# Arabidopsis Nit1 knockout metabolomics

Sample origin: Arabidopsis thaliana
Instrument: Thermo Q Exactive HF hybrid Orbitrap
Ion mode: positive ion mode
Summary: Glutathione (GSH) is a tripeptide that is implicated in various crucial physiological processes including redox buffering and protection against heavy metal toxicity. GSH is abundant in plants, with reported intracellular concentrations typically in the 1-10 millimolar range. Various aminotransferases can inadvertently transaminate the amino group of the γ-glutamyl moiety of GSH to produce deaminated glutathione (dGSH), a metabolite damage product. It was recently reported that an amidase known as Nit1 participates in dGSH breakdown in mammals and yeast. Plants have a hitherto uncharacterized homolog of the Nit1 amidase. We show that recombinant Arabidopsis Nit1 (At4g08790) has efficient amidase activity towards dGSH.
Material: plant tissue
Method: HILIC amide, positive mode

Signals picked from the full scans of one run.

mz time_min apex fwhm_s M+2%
144.1020 6.88 2.9e6 3 -
291.9752 6.88 1.8e6 4 26
79.9898 6.88 1.3e6 5 -
518.0590 6.89 6.0e6 2 17
242.0614 6.89 5.7e6 3 6
400.1461 6.89 4.5e6 2 10
438.1021 6.89 3.4e6 2 14
238.0932 6.89 3.3e6 3 10
639.9761 6.89 2.6e6 2 35
723.9381 6.89 1.1e6 2 -
204.1056 6.89 1.7e6 3 -
123.9279 6.91 2.2e6 5 -
122.9288 6.93 2.0e6 8 -
122.9299 6.93 1.8e6 10 -
226.0664 6.93 1.1e6 8 -
229.0662 6.94 2.1e6 2 -
234.1257 6.94 1.7e6 15 5
392.0749 6.95 1.4e6 3 -
354.1186 6.95 1.2e6 3 -
126.9209 6.96 1.4e6 11 -
210.8824 6.97 1.6e6 9 -
79.9898 6.97 1.5e6 4 -
72.7102 6.97 1.2e6 9 -
880.5754 6.97 1.0e6 5 -
626.6933 6.98 4.5e6 7 59
294.8435 6.98 3.7e6 9 -
710.6550 6.98 2.6e6 7 70
794.6161 6.98 1.7e6 7 -
796.6148 6.98 1.7e6 5 -
462.7665 6.98 1.6e6 7 -
546.7283 6.98 1.3e6 9 -
878.5772 6.98 1.1e6 7 -
378.8049 6.98 1.0e6 7 -
184.0195 6.99 1.3e6 16 -
245.0980 7.00 1.1e6 3 -
130.0864 7.01 3.1e6 2 -
133.0682 7.01 1.6e6 2 -
88.0758 7.02 6.1e6 3 -
74.0965 7.02 3.2e6 5 -
273.1214 7.02 1.2e6 2 -
119.0834 7.02 1.1e6 2 -
126.1367 7.03 2.6e6 3 -
282.1779 7.03 2.6e6 3 -
291.2345 7.03 1.4e6 3 -
218.1688 7.03 1.8e6 2 -
217.1185 7.03 1.4e6 3 -
229.0663 7.03 1.4e6 2 -
133.1052 7.03 1.2e6 1 -
104.0707 7.03 1.2e6 4 -
474.1610 7.03 1.1e6 3 -
261.1561 7.04 2.6e6 3 -
360.1657 7.04 1.1e6 4 -
462.1378 7.04 1.0e6 2 -
119.0901 7.05 5.7e6 2 -
208.0140 7.06 7.3e6 3 14
441.1795 7.06 2.3e6 4 -
353.1712 7.06 1.6e6 7 -
479.1352 7.06 1.3e6 3 -
291.9754 7.06 1.1e6 3 -
133.1054 7.06 7.4e6 3 -
88.0758 7.07 6.9e6 7 -
353.0635 7.08 1.0e6 3 -
202.1263 7.09 7.1e6 35 -
146.0636 7.09 6.5e6 11 -
332.1344 7.09 4.9e6 5 -
277.1584 7.09 3.3e6 3 4
290.0640 7.09 2.8e6 3 7
315.1143 7.09 1.5e6 2 9
146.1653 7.10 4.9e6 2 -
392.0748 7.10 4.6e6 3 7
74.0965 7.11 3.5e6 4 -
207.0655 7.11 2.8e6 3 -
194.1178 7.11 1.4e6 3 -
321.0951 7.12 8.3e6 3 6
63.0637 7.12 1.8e6 3 -
146.1653 7.13 5.0e6 22 -
129.1215 7.13 2.7e6 1 -
323.0566 7.13 1.8e6 2 -
392.1509 7.13 1.3e6 3 8
131.1293 7.14 2.3e6 13 -
129.1216 7.16 5.3e6 2 -
208.1812 7.16 3.2e6 2 -
307.0795 7.16 1.7e6 3 8
380.0973 7.16 1.6e6 3 7
342.1414 7.17 3.3e6 3 -
335.0743 7.17 2.2e6 9 -
326.1446 7.17 1.9e6 4 -
396.1772 7.17 1.8e6 2 -
118.0653 7.17 1.4e6 5 -
180.0882 7.17 1.4e6 3 -
374.1451 7.17 1.4e6 3 -
263.0532 7.18 9.1e6 3 6
88.0758 7.18 7.1e6 10 -
146.0636 7.18 6.9e6 11 -
252.2074 7.18 5.3e6 2 -
74.0966 7.18 3.7e6 5 -
332.2484 7.18 3.0e6 2 -
188.1106 7.18 2.8e6 35 -
166.6278 7.18 2.5e6 2 -
118.0864 7.19 7.9e6 4 -
